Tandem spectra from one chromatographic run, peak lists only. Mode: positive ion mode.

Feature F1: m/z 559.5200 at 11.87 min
strong (>30%): 559.517
medium (5-30%): 272.943 371.272 491.408 557.528 499.365 499.303 273.796 297.104 501.296 318.994 257.087 226.953 242.848

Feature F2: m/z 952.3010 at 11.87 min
strong (>30%): 237.080
medium (5-30%): 238.077 239.088 207.034 245.042 839.254 892.980 224.063 311.099 430.104 281.048 312.102 313.106 392.094

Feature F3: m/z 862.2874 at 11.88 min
strong (>30%): 237.079
medium (5-30%): 238.078 240.076 358.993 685.438 823.045 824.449 266.848 620.699 209.115 361.005 227.036 697.463 717.572

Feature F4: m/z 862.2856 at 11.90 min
strong (>30%): 237.079
medium (5-30%): 238.080 311.097 239.088 299.061 369.115 311.192 242.095 687.466 701.103 278.983 731.455 356.070 518.299

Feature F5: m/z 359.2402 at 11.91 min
strong (>30%): 359.240
medium (5-30%): 357.187 301.136 203.105 299.122 357.240 303.156 248.067 261.074 339.224 314.199 173.099 316.206 295.063

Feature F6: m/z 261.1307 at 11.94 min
strong (>30%): 261.134
medium (5-30%): 176.127 259.182 243.118 231.160

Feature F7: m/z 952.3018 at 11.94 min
strong (>30%): 237.079
medium (5-30%): 238.081 239.078 311.095
weak (<5%): 371.099 355.063 312.100 223.067 459.134 243.076 371.137 873.107 545.842 361.028

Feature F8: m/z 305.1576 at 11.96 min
strong (>30%): 305.156
medium (5-30%): 303.149 210.881 220.868 244.895

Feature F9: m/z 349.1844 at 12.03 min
strong (>30%): 349.186
medium (5-30%): 289.120 232.059 243.153 181.089 291.151 200.021

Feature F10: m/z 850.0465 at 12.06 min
strong (>30%): 808.001
medium (5-30%): 809.001 503.119 557.088 270.976 618.952 690.058 675.993 392.798 519.950 360.771 481.193 662.975 429.111

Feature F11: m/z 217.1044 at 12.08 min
strong (>30%): 217.104
medium (5-30%): 200.118 201.137 215.153 178.087 199.098 187.137 215.128

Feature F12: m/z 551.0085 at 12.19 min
strong (>30%): 523.955 386.458 375.992 367.454 545.948 498.005 527.982 386.760 509.859 441.483 497.205 454.969 469.482 375.715

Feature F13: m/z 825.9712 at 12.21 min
strong (>30%): 825.964
medium (5-30%): 792.968 822.013 544.695 406.734 518.924 678.154 504.705 575.499 508.772 721.345
weak (<5%): 821.058 672.580 784.014

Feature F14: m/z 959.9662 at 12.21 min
strong (>30%): 957.988
medium (5-30%): 760.177 705.966 339.288 899.642 923.054 728.365 553.998 656.024 825.972 226.952 641.110 694.117 569.312

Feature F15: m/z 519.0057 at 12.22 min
strong (>30%): 395.479 424.487 231.155 165.942 395.984 468.974 246.994 299.013 448.474 442.481 455.158 451.178 285.020 327.778

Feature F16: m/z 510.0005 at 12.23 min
strong (>30%): 395.483 451.485 470.753 295.080 424.471 394.371 302.957 411.313 452.503 442.469 345.028 465.946 381.296 283.080

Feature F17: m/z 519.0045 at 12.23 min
strong (>30%): 433.481 424.475 395.485 451.488 442.489 507.520 490.486 433.930 359.749 292.975 325.101 359.784 489.488 223.002

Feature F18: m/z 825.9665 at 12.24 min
strong (>30%): 825.967
medium (5-30%): 652.745 822.020 648.382 823.026
weak (<5%): 508.687 630.709 586.162 551.947 693.998 232.930 278.751 754.928 822.074

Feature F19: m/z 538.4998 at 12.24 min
strong (>30%): 424.475 498.499 368.966 471.988 421.505 469.792 451.497 359.244 479.791 442.482 350.903 375.917 387.313 325.833

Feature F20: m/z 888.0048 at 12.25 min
strong (>30%): 843.980
medium (5-30%): 211.131 591.808 311.257 790.908 787.062 553.290 565.361 338.958 283.299 604.994 710.508 535.468 651.683

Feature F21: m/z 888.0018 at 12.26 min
strong (>30%): 843.983
medium (5-30%): 537.326 800.602 653.222 395.067 324.914 711.972 582.707 362.846 463.117 721.054 695.477 767.608 575.389

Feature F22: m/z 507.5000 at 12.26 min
strong (>30%): 404.490 424.487 433.479 386.478 451.496 416.375 322.877 442.985 481.000 395.988 453.960 454.945 285.316 460.744

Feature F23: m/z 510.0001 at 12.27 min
strong (>30%): 395.488 442.501 424.474 404.486
medium (5-30%): 453.951 339.975 489.899 280.003 386.980 340.321 423.477 214.909 411.479 414.475

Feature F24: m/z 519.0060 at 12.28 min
strong (>30%): 395.487 433.480 424.474 442.486 424.975 480.480
medium (5-30%): 302.097 453.942 496.272 214.928 433.941 397.477 404.493 498.504

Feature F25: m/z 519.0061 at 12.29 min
strong (>30%): 386.477 442.483 395.482 433.478 451.494 453.945 424.483
medium (5-30%): 408.810 480.490 395.661 440.950 397.996 401.686 274.072

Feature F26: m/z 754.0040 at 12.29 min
strong (>30%): 711.954
medium (5-30%): 712.954 713.958 565.410 648.928 570.113 714.963 675.971
weak (<5%): 616.852 538.639 557.798 558.728 478.990 538.261

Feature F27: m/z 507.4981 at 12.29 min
strong (>30%): 395.482 386.474 451.499 386.977
medium (5-30%): 424.474 377.467 453.939 459.234 414.968 340.982 433.477 354.133 321.981 452.883

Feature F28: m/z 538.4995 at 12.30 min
strong (>30%): 470.222 477.280 370.023 472.964 499.726 441.473 433.488 335.156 350.968 441.836 435.791 505.871 395.790 418.830

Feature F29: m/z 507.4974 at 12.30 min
strong (>30%): 386.475 395.484 424.482 214.930 395.982 498.500 404.484 442.487
medium (5-30%): 321.328 404.147 432.709 455.939 443.798 432.491

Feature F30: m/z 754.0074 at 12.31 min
strong (>30%): 711.955 713.955
medium (5-30%): 712.959 579.935 714.948
weak (<5%): 479.362 665.652 508.245 537.669 695.547 598.937 599.522 229.894 206.928

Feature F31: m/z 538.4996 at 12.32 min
strong (>30%): 386.477 480.483 395.482 424.472 498.494 433.474 434.766 404.490 325.830 425.211 295.102
medium (5-30%): 248.912 321.936 421.497

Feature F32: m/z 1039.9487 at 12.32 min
strong (>30%): 977.939 1039.951 995.943
medium (5-30%): 1021.949 947.047 266.911 736.546 858.615 1029.989 917.203 1022.955 600.273 897.906 959.915

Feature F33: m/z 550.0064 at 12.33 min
strong (>30%): 422.008 350.966 545.953 406.986 453.956 352.972 417.328 497.471 385.459 481.968 525.950 429.956 344.781 226.921

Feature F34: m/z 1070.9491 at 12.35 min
strong (>30%): 1029.923 1011.902 1047.928
medium (5-30%): 1013.900 1012.916 1049.935 1048.929 1031.911 1030.927 844.199 922.023 1005.966 210.967 923.033

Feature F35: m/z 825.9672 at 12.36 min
strong (>30%): 825.967
medium (5-30%): 822.019
weak (<5%): 693.956 581.937 507.754 627.844 659.564 465.963 682.620 625.620 214.914 544.630 378.906 590.692

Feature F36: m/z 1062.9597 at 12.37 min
strong (>30%): 1039.942 995.953 1021.930
medium (5-30%): 1022.946 996.960 1057.944 1040.932 922.019 798.600 722.168 776.397 1037.928 977.967 1005.971

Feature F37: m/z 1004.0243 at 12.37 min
strong (>30%): 943.986 945.005
medium (5-30%): 921.998 230.895 663.357 898.054 931.534 333.935 655.975 881.190 430.156 855.086 1001.927 753.067

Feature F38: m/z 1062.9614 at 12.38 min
strong (>30%): 1039.935 1021.926 922.008 1040.942 995.960 996.009
medium (5-30%): 1022.930 977.941 789.990 613.359 814.998 1041.967 459.086 1005.930

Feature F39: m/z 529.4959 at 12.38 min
strong (>30%): 395.981 480.983 451.486 395.487 430.731 339.983 427.694 338.877 456.756 424.482 422.219 424.828 484.233 498.508

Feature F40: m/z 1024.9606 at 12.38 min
strong (>30%): 1001.936 1003.950 1002.955
medium (5-30%): 921.995 983.923 1005.955 251.127 1012.962 985.927 721.634 602.679 382.870 922.043 747.632

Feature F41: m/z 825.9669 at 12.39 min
strong (>30%): 825.966
medium (5-30%): 822.018 823.032 693.945
weak (<5%): 668.671 202.127 708.025 677.438 694.951 652.770 674.668 801.713 175.954 689.627

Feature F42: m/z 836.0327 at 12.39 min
strong (>30%): 836.032 808.007
medium (5-30%): 689.571 675.983 266.918 492.239 606.566 695.994 628.630 595.248 439.719 808.990 652.541 357.061

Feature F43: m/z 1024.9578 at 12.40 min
strong (>30%): 1003.952 1001.940 983.935 922.009 1011.931 1004.946 1002.946 1005.961
medium (5-30%): 1022.948 401.458 1024.961 984.962 541.739 623.071

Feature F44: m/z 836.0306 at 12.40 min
strong (>30%): 808.003 836.030
medium (5-30%): 809.015 641.224 653.192 767.318 393.763 658.035 234.891 556.732 672.287 805.729 697.032 790.986

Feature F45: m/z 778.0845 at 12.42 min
strong (>30%): 693.986
medium (5-30%): 694.978 618.003 650.719 579.978 481.213 614.774 630.682 469.107 704.846 410.870 245.020 608.604 304.910

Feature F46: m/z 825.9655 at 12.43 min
strong (>30%): 825.966
medium (5-30%): 822.012
weak (<5%): 693.943 823.009 566.890 350.892 490.793 697.311 664.614 246.923 613.585 657.573 668.322 621.661

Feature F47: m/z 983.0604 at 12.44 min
strong (>30%): 922.017
medium (5-30%): 923.021 978.967 789.980 811.025 762.575 915.893 465.879 924.056 462.719 947.384 466.285 199.082 346.034

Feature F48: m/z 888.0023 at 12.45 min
strong (>30%): 843.979
medium (5-30%): 844.974 844.336 824.436 757.012 556.452 227.008 298.797 427.914 643.633 365.918 395.012 721.402 856.523

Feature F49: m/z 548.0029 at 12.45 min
strong (>30%): 545.958 345.934 372.961 278.848 459.441 384.466 404.320 469.328 360.863 523.951 340.858 471.999 441.460 334.748

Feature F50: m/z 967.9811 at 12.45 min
strong (>30%): 922.006
medium (5-30%): 923.021 482.783 960.862 363.920 893.073 880.853 711.751 830.689 949.482 738.317 510.510 815.533 891.387

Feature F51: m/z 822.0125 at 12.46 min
strong (>30%): 822.020
medium (5-30%): 650.574 244.918 325.113 619.605 800.250 693.807 462.713 591.595 617.131 582.248 524.589 230.891 663.260

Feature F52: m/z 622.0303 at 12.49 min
strong (>30%): 622.032
medium (5-30%): 467.818 168.872 395.006 270.869 211.954 586.695 317.038 474.680 274.893 494.217 203.047 438.862 232.925

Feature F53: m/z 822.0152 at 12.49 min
strong (>30%): 822.015
medium (5-30%): 637.813 590.850 577.994 662.518 542.703 699.248 449.790 388.931 626.694 647.739 387.131 655.976 490.801

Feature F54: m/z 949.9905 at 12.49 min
strong (>30%): 922.007 945.998 480.481 551.881
medium (5-30%): 947.005 781.790 941.991 442.483 428.024 753.665 944.987 392.838 566.959 847.686

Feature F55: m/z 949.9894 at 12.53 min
strong (>30%): 922.017
medium (5-30%): 480.485 945.976 498.494 670.330 753.837 775.737 795.541 945.070 453.175 922.995 940.967 854.649 949.996

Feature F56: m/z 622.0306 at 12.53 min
strong (>30%): 622.027
medium (5-30%): 409.333 311.029 331.944 419.268 233.067 539.992 393.969 363.293 429.706 225.967 477.992 544.803 222.970

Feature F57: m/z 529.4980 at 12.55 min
strong (>30%): 331.884 386.977 314.950 299.968 453.952 205.015 359.163 412.832 318.790 399.880 463.018 456.965 494.127 442.488

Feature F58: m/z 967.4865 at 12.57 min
strong (>30%): 922.006
medium (5-30%): 923.012 392.347 790.005 713.217 218.056 442.708 815.069 882.996 657.959 804.829 777.760 923.068 610.566

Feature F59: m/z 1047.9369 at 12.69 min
strong (>30%): 922.013 1011.930 1011.904
medium (5-30%): 1027.913 705.734 430.421 864.175 847.855 442.975 943.975 883.040 553.889 1029.960 885.833

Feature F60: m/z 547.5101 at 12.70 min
strong (>30%): 394.471 386.477 244.932 362.876 386.038 446.855 445.253 391.173 294.909 353.838 496.819 372.976 463.812 322.840

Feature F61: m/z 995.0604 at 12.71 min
strong (>30%): 922.004
medium (5-30%): 923.024 901.995 534.013 349.844 447.370 548.534 830.931 328.219 841.831 467.834 771.240
weak (<5%): 729.763 484.094

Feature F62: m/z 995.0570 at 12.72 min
strong (>30%): 922.020 923.016
medium (5-30%): 448.424 460.949 691.836 754.638 513.496 941.021 633.890 433.862 727.744 774.697 922.301 694.173

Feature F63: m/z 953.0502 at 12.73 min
strong (>30%): 922.009
medium (5-30%): 902.049 415.869 528.972 922.992 419.398 598.160 445.876 393.344 498.985 881.959 844.691 922.080 594.029

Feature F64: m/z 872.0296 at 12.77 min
strong (>30%): 829.981
medium (5-30%): 211.145 537.013 830.973 830.068 243.029 655.633 688.755 599.936 645.851 713.952 760.250 552.764 571.812

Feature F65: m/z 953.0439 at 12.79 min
strong (>30%): 922.004 923.017
medium (5-30%): 922.081 489.483 940.990 608.810 901.994 667.979 498.481 362.003 430.861 809.020 480.919 584.031

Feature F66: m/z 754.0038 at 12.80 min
strong (>30%): 711.964 713.950
medium (5-30%): 712.957 579.927
weak (<5%): 673.288 397.898 483.451 714.949 517.030 479.119 587.697 319.931 372.862 578.931

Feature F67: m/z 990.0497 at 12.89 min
strong (>30%): 922.008
medium (5-30%): 808.028 731.791 789.979 495.286 604.982 288.084 763.855 616.050 923.015 600.922 911.912 693.787 662.646

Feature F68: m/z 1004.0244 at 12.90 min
strong (>30%): 943.993
medium (5-30%): 944.978 922.005 498.986 689.802 437.467 510.491 882.907 447.465 946.035 783.487 583.598 941.009 539.509

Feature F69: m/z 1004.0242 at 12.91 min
strong (>30%): 943.984
medium (5-30%): 945.003 922.032 946.035 625.928 858.035 902.009 450.756 424.970 860.924 845.956 604.245 695.878 591.818

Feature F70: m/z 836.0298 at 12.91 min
strong (>30%): 836.035 807.999
medium (5-30%): 809.013 706.324 701.681 279.227 723.655 632.899 607.014 254.976 586.849 452.952 647.856 699.963

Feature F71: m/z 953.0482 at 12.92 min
strong (>30%): 922.009 923.011
medium (5-30%): 291.143 498.494 480.980 424.468 941.426 942.046 901.986 924.029 691.006 724.748 941.482 829.968

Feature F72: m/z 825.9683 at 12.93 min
strong (>30%): 825.965
medium (5-30%): 822.038
weak (<5%): 823.014 612.637 547.732 714.892 426.078 617.910 598.861 562.894 698.879 588.764 608.891 693.954

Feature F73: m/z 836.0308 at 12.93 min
strong (>30%): 807.993 836.027
medium (5-30%): 809.011 476.968 609.904 735.940 783.789 808.173 362.907 411.028 318.023 453.763 749.875 374.772

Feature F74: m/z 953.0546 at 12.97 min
strong (>30%): 922.012
medium (5-30%): 923.011 274.063 393.025 396.456 564.886 677.736 670.859 702.927 789.986 507.987 420.886 790.997 527.732

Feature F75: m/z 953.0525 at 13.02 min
strong (>30%): 922.014 923.005
medium (5-30%): 442.480 902.004 732.849 480.473 401.488 660.834 731.636 610.960 443.489 507.998 676.776 430.931

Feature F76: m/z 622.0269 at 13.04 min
strong (>30%): 622.027
medium (5-30%): 477.993 540.012 478.986 383.994 438.721 427.294 543.145 393.973 578.939 398.015 416.959 527.795 371.958

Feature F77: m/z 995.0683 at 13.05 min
strong (>30%): 922.011
medium (5-30%): 923.014 526.169 528.671 371.395 829.681 503.795 748.733 415.986 678.284 452.369
weak (<5%): 771.612 491.116 627.843

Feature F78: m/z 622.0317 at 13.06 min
strong (>30%): 622.027
medium (5-30%): 540.024 477.986 388.942 368.795 353.969 457.992 287.956 485.770 361.040 300.973 288.925 340.847 356.957

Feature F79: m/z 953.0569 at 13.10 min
strong (>30%): 922.011
medium (5-30%): 923.030 424.491 923.166 480.489 451.535 903.003 414.469 279.152 433.507 507.493 396.482 924.012 312.965

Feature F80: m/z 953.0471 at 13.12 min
strong (>30%): 922.022 451.488
medium (5-30%): 424.490 507.481 386.973 489.492 475.130 901.999 763.659 708.688 923.030 375.904 469.033 436.833

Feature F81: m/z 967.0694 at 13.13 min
strong (>30%): 922.016
medium (5-30%): 923.000 702.778 507.494 723.304 433.914 836.594 685.943 949.494 903.033 629.815 915.894 789.977 827.843

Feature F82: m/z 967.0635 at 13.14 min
strong (>30%): 922.013
medium (5-30%): 407.465 923.015 480.478 526.817 374.434 621.689 439.438 846.920 705.531 901.974 612.943 676.610 772.716

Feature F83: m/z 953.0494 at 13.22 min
strong (>30%): 922.008 923.017
medium (5-30%): 901.992 924.018 770.123 507.494 759.899 451.994 584.840 480.502 862.997 615.096 746.406 679.963

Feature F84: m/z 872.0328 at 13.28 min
strong (>30%): 829.987 830.981
medium (5-30%): 843.974 687.311 830.088 220.133 526.742 689.191 722.992 744.088 587.016 642.898 719.633 408.818

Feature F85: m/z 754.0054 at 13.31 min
strong (>30%): 711.958 713.957
medium (5-30%): 712.969 579.942
weak (<5%): 693.945 469.923 454.419 492.818 617.132 676.003 513.220 583.981 552.887 445.813

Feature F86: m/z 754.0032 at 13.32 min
strong (>30%): 711.955 713.955
medium (5-30%): 712.954 579.940
weak (<5%): 727.960 584.757 714.110 335.895 349.910 712.033 447.928 466.779 502.685 714.960

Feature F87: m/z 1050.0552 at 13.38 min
strong (>30%): 922.014
medium (5-30%): 1011.915 465.856 743.239 843.702 774.799 902.052 1029.918 1031.908 923.030 777.994 823.770 524.502 464.955

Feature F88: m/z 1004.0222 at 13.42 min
strong (>30%): 943.995
medium (5-30%): 922.009 944.989 945.058 552.504 551.077 339.983 735.746 405.934 540.292 695.710 940.906
weak (<5%): 442.480 731.681

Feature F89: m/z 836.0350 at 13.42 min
strong (>30%): 807.999 836.039
medium (5-30%): 483.898 550.964 558.773 583.901 480.683 634.750 809.051 532.279 720.015 543.960 452.962 451.954

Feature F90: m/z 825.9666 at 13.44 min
strong (>30%): 825.969
weak (<5%): 693.936 822.008 823.014 276.988 292.972 322.037 305.120 582.923 488.924 584.770 436.861 627.945 293.060

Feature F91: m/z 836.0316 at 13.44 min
strong (>30%): 808.001 836.036
medium (5-30%): 809.009 681.651 285.969 675.980 477.922 492.820 687.887 347.993 265.146 436.024 543.962 493.156

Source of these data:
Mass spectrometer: maXis
Method: C18 reversed phase, ESI, maXis Q-TOF
Run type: standard
Dataset: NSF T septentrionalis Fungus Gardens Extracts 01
